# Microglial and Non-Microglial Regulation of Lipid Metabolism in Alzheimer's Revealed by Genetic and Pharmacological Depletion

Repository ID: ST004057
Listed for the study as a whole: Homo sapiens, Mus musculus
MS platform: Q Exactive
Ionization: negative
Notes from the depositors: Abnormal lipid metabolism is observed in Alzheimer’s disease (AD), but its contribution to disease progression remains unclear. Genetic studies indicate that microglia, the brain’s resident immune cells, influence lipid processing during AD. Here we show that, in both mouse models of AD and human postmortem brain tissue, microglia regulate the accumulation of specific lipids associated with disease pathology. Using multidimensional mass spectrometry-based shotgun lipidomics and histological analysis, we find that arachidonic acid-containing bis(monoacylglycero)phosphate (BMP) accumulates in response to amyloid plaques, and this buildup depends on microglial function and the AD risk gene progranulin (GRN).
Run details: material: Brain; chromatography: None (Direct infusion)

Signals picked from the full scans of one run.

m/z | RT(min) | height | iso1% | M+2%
838.936 | 3.59 | 5.1e4 | - | -
820.602 | 3.59 | 5.0e4 | - | -
780.408 | 3.60 | 4.8e4 | - | -
741.939 | 3.62 | 5.3e4 | - | -
658.946 | 3.62 | 4.9e4 | - | -
691.941 | 3.63 | 5.1e4 | - | -
886.442 | 3.65 | 5.1e4 | - | -
619.285 | 3.65 | 5.1e4 | - | -
681.500 | 3.67 | 5.3e4 | - | -
668.960 | 3.67 | 4.8e4 | - | -
754.512 | 3.68 | 5.4e4 | - | -
524.296 | 3.68 | 5.3e4 | - | -
534.952 | 3.70 | 4.9e4 | - | -
893.617 | 3.70 | 4.6e4 | - | -
830.624 | 3.72 | 5.3e4 | - | -
793.434 | 3.72 | 5.2e4 | - | -
685.588 | 3.72 | 4.8e4 | - | -
651.472 | 3.72 | 4.6e4 | - | -
510.455 | 3.72 | 4.2e4 | - | -
531.302 | 3.74 | 4.8e4 | - | -
785.486 | 3.77 | 5.3e4 | - | -
823.539 | 3.77 | 5.3e4 | - | -
855.520 | 3.77 | 5.1e4 | - | -
626.525 | 3.78 | 5.6e4 | - | -
581.291 | 3.78 | 4.8e4 | - | -
871.929 | 3.79 | 5.6e4 | - | -
959.418 | 3.79 | 5.6e4 | - | -
681.500 | 3.79 | 5.6e4 | - | -
851.609 | 3.79 | 5.6e4 | - | -
872.633 | 3.79 | 4.7e4 | - | -
821.465 | 3.80 | 4.8e4 | - | -
904.514 | 3.83 | 5.2e4 | - | -
641.525 | 3.83 | 5.0e4 | - | -
702.541 | 3.85 | 5.4e4 | - | -
898.484 | 3.86 | 5.6e4 | - | -
579.445 | 3.86 | 5.5e4 | - | -
668.960 | 3.86 | 5.3e4 | - | -
780.408 | 3.86 | 4.6e4 | - | -
715.564 | 3.86 | 4.4e4 | - | -
800.562 | 3.87 | 5.6e4 | - | -
836.923 | 3.90 | 4.9e4 | - | -
843.430 | 3.90 | 4.8e4 | - | -
754.512 | 3.91 | 5.0e4 | - | -
841.925 | 3.92 | 5.0e4 | - | -
619.285 | 3.93 | 5.2e4 | - | -
753.559 | 3.93 | 4.7e4 | - | -
608.949 | 3.94 | 5.6e4 | - | -
